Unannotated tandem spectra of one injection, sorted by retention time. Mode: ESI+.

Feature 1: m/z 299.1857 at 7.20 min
strong (>30%): 299.182
medium (5-30%): 275.129 227.952 257.187 255.113 149.057 254.932 258.246 223.956 247.243 183.987 266.256 263.241 193.992 255.231 174.014 199.142 161.009 175.904 237.068 91.051 160.988

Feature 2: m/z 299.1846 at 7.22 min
strong (>30%): 299.182
medium (5-30%): 257.248 265.257 165.166 188.007 209.096 275.251 121.102 232.962 123.121 186.933 240.235 246.184 239.036 239.242 159.115 259.269 212.985 276.253 169.051 185.152 203.974

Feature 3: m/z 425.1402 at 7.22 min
strong (>30%): 425.140
medium (5-30%): 331.216 269.932 377.028 118.919 295.200 359.224 233.074 244.896 377.221 184.206 391.658 357.040 181.078 220.003 231.951 249.141 242.979 313.209 315.977 267.095 343.217

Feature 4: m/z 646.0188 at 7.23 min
strong (>30%): 644.009
medium (5-30%): 409.164 410.168 445.243
weak (<5%): 493.978 295.802 644.103 298.124 314.211 338.902 411.178 501.481 558.389 548.962 629.944 334.193 272.248 568.830 553.640 238.154 600.964 497.509

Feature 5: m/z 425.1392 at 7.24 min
strong (>30%): 425.136
medium (5-30%): 377.016 246.972 354.660 193.061 222.977 194.993 211.144 364.843 264.936 247.992 320.974 365.140 267.970 397.196 98.980 134.999 318.966 350.955 195.906 345.237 309.099

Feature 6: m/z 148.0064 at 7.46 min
strong (>30%): 135.105
medium (5-30%): 134.097 120.082 124.017 133.089
weak (<5%): 135.175 109.007 125.019 104.008 106.001 121.087 107.067 122.094 105.060 129.024 131.062 118.063 132.005 134.902 110.094 128.948 136.930

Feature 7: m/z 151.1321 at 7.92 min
strong (>30%): 135.104 134.096
medium (5-30%): 151.131 120.080 136.108
weak (<5%): 108.082 149.058 122.100

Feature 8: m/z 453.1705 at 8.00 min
strong (>30%): 453.167
medium (5-30%): 300.041 142.895 345.118 370.844 409.284 387.910 395.128 239.079 343.376 434.341 270.982 431.001 322.244 281.975 358.975 382.060 324.209 135.011 161.137 293.902 273.011

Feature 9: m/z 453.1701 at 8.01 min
strong (>30%): 453.164
medium (5-30%): 245.969 407.013 300.044 136.930 357.243 366.941 385.273 179.000 224.024 340.979 418.389 413.265 284.964 162.033 331.821 359.250 362.953 339.100 407.977 280.033 324.947

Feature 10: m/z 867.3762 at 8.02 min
strong (>30%): 453.166
medium (5-30%): 454.170 455.163
weak (<5%): 456.175 437.191

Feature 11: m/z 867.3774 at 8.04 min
strong (>30%): 453.167
medium (5-30%): 454.171 455.172
weak (<5%): 456.164 769.916

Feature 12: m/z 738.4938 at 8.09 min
strong (>30%): 437.193 438.196
medium (5-30%): 644.009 644.058
weak (<5%): 324.289 645.015 673.318 172.069 621.650 693.619 403.843 670.986 437.148 439.209 210.110 116.079 184.067 645.999 609.464 500.946 303.151 426.316

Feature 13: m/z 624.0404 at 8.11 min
strong (>30%): 622.029
medium (5-30%): 540.006 393.972
weak (<5%): 455.988 475.992 413.976 477.989 558.015 415.972 331.955 624.032 351.958

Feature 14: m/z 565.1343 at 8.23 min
strong (>30%): 139.136 140.143 420.137
medium (5-30%): 488.145 172.117 301.017 138.127 236.036 407.157 187.075 487.151 96.079 350.016 388.942 368.101 421.127 98.093 173.115 332.035 94.069 303.016 347.003

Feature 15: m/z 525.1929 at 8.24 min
strong (>30%): 274.090 139.135
medium (5-30%): 276.085 140.144 275.092
weak (<5%): 398.017 432.899 123.079 349.160 465.551 410.010 385.965 277.095 292.105 411.995 291.019 169.069 244.075 137.084 274.912 124.110 278.095

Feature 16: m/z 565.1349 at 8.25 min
strong (>30%): 140.143 139.136 332.039 349.090 410.163 348.018
medium (5-30%): 486.141 409.158 421.138 234.038 422.133 301.021 146.977 136.109 420.134 488.144 408.156 487.160 326.362 96.083 407.155 164.012

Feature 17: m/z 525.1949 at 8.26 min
strong (>30%): 274.090 139.135
medium (5-30%): 140.142 275.092 292.093 276.096 98.099 321.381 221.121 399.977 455.009 121.063 195.110 332.953 431.972 277.077 403.791 432.999 96.079 354.959 493.297 486.105

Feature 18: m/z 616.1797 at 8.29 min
strong (>30%): 616.174 557.163
medium (5-30%): 558.169 498.142 614.194 559.174 390.108 549.513 557.843 544.154 541.050 337.117 132.986 380.937 555.280 346.877 443.954 135.041 525.010 525.886 139.132 529.122

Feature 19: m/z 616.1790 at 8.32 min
strong (>30%): 616.175 557.160
medium (5-30%): 558.163 614.201 295.060 239.005 160.078 443.917 361.710 281.992 448.963 175.917 613.972 558.003 534.878 614.549 572.192 216.142 306.954 478.108 337.259 391.469

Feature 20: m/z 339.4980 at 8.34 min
strong (>30%): 337.104
medium (5-30%): 337.269 149.093 131.006 262.980 278.945 275.119 249.870 135.112 155.953 314.165 185.131 248.965 224.910 211.072 317.904 187.148
weak (<5%): 255.979 219.021 317.965 318.099 337.234

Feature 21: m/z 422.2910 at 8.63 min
strong (>30%): 420.276 350.227 262.923 247.999 377.024 351.227 259.997 273.146 317.151 376.267 301.152 252.918 362.024 349.261 335.208 364.137 276.163 203.074 224.060 341.203 364.065 245.944

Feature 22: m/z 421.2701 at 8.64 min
strong (>30%): 421.267
medium (5-30%): 350.224 237.994 355.064 349.231 198.940 231.100 375.171 252.991 295.172 351.134 193.144 258.110 419.249 374.139 379.850 264.156 151.017 270.976 377.063 336.226 348.844

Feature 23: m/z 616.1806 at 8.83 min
strong (>30%): 616.174 557.160 558.166
medium (5-30%): 555.154 321.702 515.668 442.434 614.352 124.013 281.070 368.934 498.137 577.411 351.246 544.142 614.187 499.148 278.955 468.126 518.528 557.411 613.272

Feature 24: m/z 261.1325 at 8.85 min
strong (>30%): 261.130
medium (5-30%): 96.957 167.044 185.968 131.001 222.184 132.926 246.922 201.099 205.007 206.099 230.112 232.916 181.866 236.967 241.108

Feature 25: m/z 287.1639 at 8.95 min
strong (>30%): 287.164
medium (5-30%): 285.293 165.976 195.113 153.004 185.096 285.219 183.115 147.122 267.980 260.995 185.006 219.086 277.030 189.053 225.015 243.202 260.960 171.995 241.145 284.903 223.908

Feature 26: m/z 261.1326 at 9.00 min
strong (>30%): 261.132
medium (5-30%): 127.984 220.104 173.007 185.941 184.993 220.210 179.957 217.035 259.096 238.942 259.153 251.001 203.133 224.934 131.167

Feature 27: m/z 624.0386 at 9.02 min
strong (>30%): 622.030
medium (5-30%): 540.008 393.968 477.988 475.994
weak (<5%): 413.975 455.986 558.016 624.037 289.944 331.954 415.970 351.959 349.962

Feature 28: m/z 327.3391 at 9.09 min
strong (>30%): 282.244 282.277 327.336
medium (5-30%): 198.971 304.024 312.327 209.159 313.012 167.989 267.114 234.955 283.280 306.125 308.969 113.090 198.163 286.309 298.131 285.283 299.941 106.088 285.255

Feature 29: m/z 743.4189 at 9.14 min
strong (>30%): 743.412
medium (5-30%): 462.241 478.267 663.331 716.426 522.860 704.939 356.115 264.955 460.920 701.013 337.274 630.323 715.232 365.163 487.215 339.195 651.879 436.268 547.280 740.255 557.293

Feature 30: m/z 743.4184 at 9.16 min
strong (>30%): 743.414
medium (5-30%): 715.424 547.271 219.129 529.255 620.404 548.948 284.910 609.306 331.180 463.881 471.249 184.076 612.366 518.890 356.096 444.269 445.259 530.936 549.279 606.808 709.390

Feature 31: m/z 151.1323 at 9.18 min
strong (>30%): 135.104
medium (5-30%): 134.097 151.131 136.108 120.081
weak (<5%): 122.096 122.060 126.004 133.093

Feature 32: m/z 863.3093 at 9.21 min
strong (>30%): 622.026 242.285
medium (5-30%): 243.286 623.030 624.024 622.227
weak (<5%): 649.808 243.099 702.368 240.065 277.926 326.211 781.890 816.153 539.997 665.029 713.296 335.937 711.973 786.756 248.949 413.988

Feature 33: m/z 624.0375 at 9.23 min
strong (>30%): 622.029
medium (5-30%): 540.005 393.969 475.996
weak (<5%): 477.987 558.017 624.041 415.971 333.953 289.944 455.986 413.975 331.955

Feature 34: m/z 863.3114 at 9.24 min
strong (>30%): 622.028 242.284
medium (5-30%): 243.286 623.037 622.354 798.842 624.039 635.400 382.399 621.213 701.809 681.637 824.018 167.935 164.921 244.292 440.827 807.630 669.491
weak (<5%): 622.216 399.197 655.140

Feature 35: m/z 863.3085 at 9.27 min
strong (>30%): 622.026
medium (5-30%): 242.282 623.035 243.284 530.606 393.089 380.145 504.181 700.976 395.959 374.952 743.469 722.885 671.898 270.972 758.999 624.031 540.018 757.021 435.885 840.934 477.995

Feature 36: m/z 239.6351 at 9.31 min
strong (>30%): 178.019 197.922 216.130 118.922 158.155 130.983 181.153 220.961

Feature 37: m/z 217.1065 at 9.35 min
strong (>30%): 217.104
medium (5-30%): 160.983 135.967 157.992 197.128 128.952 131.072 209.093 208.955 134.946 135.928 130.999 170.010 204.121 158.924 215.230

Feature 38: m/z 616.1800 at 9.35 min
strong (>30%): 616.177 558.166
medium (5-30%): 557.162 614.181 498.145 342.948 613.627 354.228 373.939 571.039 441.739 332.176 341.207 329.205 149.132 106.005 614.283 338.274 199.120 252.931 613.340 116.053

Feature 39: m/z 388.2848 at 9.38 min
strong (>30%): 388.279
medium (5-30%): 328.934 368.960 299.168 303.116 110.027 257.158 189.130 230.018 152.990 308.022 349.011 197.089 377.016 206.102 304.903 367.211 227.910 322.076 286.956 257.110 366.998

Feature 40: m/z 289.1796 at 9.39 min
strong (>30%): 289.177
medium (5-30%): 130.035 257.005 136.986 227.088 287.158 253.092 231.909 161.977 153.054 231.221 244.725 260.793 287.192 287.239 156.976 98.988 131.008
weak (<5%): 211.141

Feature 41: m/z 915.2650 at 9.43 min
strong (>30%): 294.239
medium (5-30%): 295.244 644.011
weak (<5%): 645.035 636.278 591.517 623.944 888.912 461.232 135.006 640.230 472.961 569.195 786.845 441.116 643.876 762.902 858.920 565.881 568.963 614.169 637.870

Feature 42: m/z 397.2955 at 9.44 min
strong (>30%): 397.291
medium (5-30%): 298.205 281.197 310.200 356.209 394.017 387.295 341.216 394.345 298.935 344.128 105.070 376.112 357.205 333.062 349.101 128.952 390.147 170.155 224.021 244.075 355.214

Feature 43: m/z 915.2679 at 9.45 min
strong (>30%): 294.240
medium (5-30%): 644.008 295.242
weak (<5%): 296.254 590.752 439.241 609.001 548.006 770.744 478.931 115.972 850.106 135.004 553.864 644.990 734.122 328.224 647.836 366.922 646.027 721.992 409.023

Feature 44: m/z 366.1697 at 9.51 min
strong (>30%): 199.181
medium (5-30%): 237.014 200.183 143.117 194.010 238.017 130.160
weak (<5%): 144.118 245.959 239.011 264.263 165.975 169.989 237.089 131.162 336.058 167.974 141.099 309.205 322.137 201.164 264.285

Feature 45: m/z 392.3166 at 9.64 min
strong (>30%): 392.314
medium (5-30%): 390.309 241.065 390.234 362.938 296.939 377.952 351.171 274.888 298.959 166.163 214.981 350.899 374.967 249.094 328.007 348.978 372.927 301.052 373.967 324.994 317.198

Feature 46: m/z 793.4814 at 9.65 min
strong (>30%): 793.471
medium (5-30%): 243.164 749.468 790.978 767.538 749.973 133.085 226.962 121.065 181.046 551.319 98.988 608.893 593.076 663.890 102.067 659.896 689.881 744.523 727.424 381.302 309.193

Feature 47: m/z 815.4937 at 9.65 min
strong (>30%): 815.484 184.072
medium (5-30%): 291.233 771.971 133.093 706.927 605.030 749.440 813.669 456.942 478.939 665.116 617.162 762.803 812.479 771.476 778.921 813.029 351.197 772.502 781.311 813.500

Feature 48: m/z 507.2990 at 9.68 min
strong (>30%): 507.294
medium (5-30%): 505.290 221.141 147.077 359.152 478.939 482.909 102.071 104.107 188.101 257.135 124.077 356.073 463.255 234.955 240.117 327.283 168.100 282.981 463.933 478.735 144.077

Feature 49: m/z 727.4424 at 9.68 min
strong (>30%): 727.433
medium (5-30%): 365.132 643.999 725.431 683.904 369.205 389.200 291.230 485.297 589.554 388.205 379.280 388.281 149.088 191.104
weak (<5%): 199.127 429.762 724.958 389.287 144.079 430.757 716.947

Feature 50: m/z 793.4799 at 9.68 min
strong (>30%): 793.468 365.133
medium (5-30%): 472.307 366.251 155.099 749.407 522.641 140.143 749.446 735.562 223.158 226.965 749.995 602.033 505.947 682.848 726.345 560.813 770.391 177.109 366.133 371.177

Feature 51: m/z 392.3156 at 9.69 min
strong (>30%): 392.315
medium (5-30%): 338.411 356.209 373.269 374.204 380.882 363.199 269.928 359.054 366.910 125.986 183.995 320.079 211.138 390.296 140.141 333.989 380.269 246.922 276.077 297.025 372.101

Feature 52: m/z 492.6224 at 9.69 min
strong (>30%): 490.949 102.067 458.713 485.271 211.118 144.082 226.111 306.093 406.182 134.092 375.410 291.228 365.147 165.087 283.139 347.151 241.127 377.240 371.154 199.083 354.933 488.749

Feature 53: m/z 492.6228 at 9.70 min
strong (>30%): 490.945 257.136 394.211 144.084 155.099 289.199 243.152 425.195 468.298
medium (5-30%): 463.265 405.184 147.082 247.222 179.003 265.163 489.709 189.045 251.086 490.278

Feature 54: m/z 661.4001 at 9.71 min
strong (>30%): 661.392
medium (5-30%): 365.138 658.907 177.108 617.873 102.069 394.325 611.022 124.081
weak (<5%): 632.699 187.906 507.260 211.135 640.388 617.112 318.969 659.432 446.003 229.080 571.329 497.030 531.937

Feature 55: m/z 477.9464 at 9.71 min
strong (>30%): 477.947
medium (5-30%): 139.045 353.192 135.011 175.042 312.196 122.077 275.123 298.161 107.968 218.100 309.189 439.867 469.932 412.968 408.198 426.817 306.003 199.122 251.035 271.126 385.183

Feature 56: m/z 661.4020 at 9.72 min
strong (>30%): 661.395
medium (5-30%): 365.137 243.146 659.424 624.815 364.912 617.195
weak (<5%): 102.069 103.074 291.232 551.997 658.670 441.262 121.065 177.109 338.115 380.923 658.900 133.084 147.004 175.105 395.345

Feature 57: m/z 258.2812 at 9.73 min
strong (>30%): 258.278 256.297
medium (5-30%): 142.160 183.976 235.096 223.063 170.943 135.006 226.042 201.183 215.197 195.049 240.272
weak (<5%): 103.131 135.022 170.049

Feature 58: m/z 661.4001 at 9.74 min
strong (>30%): 661.395
medium (5-30%): 362.914 365.139 364.910 380.928 363.919
weak (<5%): 659.414 382.920 177.111 341.207 166.091 617.849 381.920 650.919 598.826 310.191 602.824 528.257 599.328 618.186 317.260 658.377

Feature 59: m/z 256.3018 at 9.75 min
strong (>30%): 256.299
medium (5-30%): 107.087 186.009 145.978 181.064 159.143 197.156 109.102 147.120
weak (<5%): 251.237 171.034 226.078 214.981 219.213 141.173 250.944 189.793 199.134 253.824

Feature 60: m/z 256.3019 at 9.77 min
strong (>30%): 256.301
medium (5-30%): 220.981 223.982 203.133 214.999 146.011 213.929 168.927 186.928 149.045 226.914 212.056 167.057 215.931 223.048 237.092 194.868 131.015

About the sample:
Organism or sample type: Streptococcus mutans
Mass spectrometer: maXis
Material: biofilm extract
Project: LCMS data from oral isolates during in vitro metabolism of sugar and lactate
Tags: oral bacteria
Accession: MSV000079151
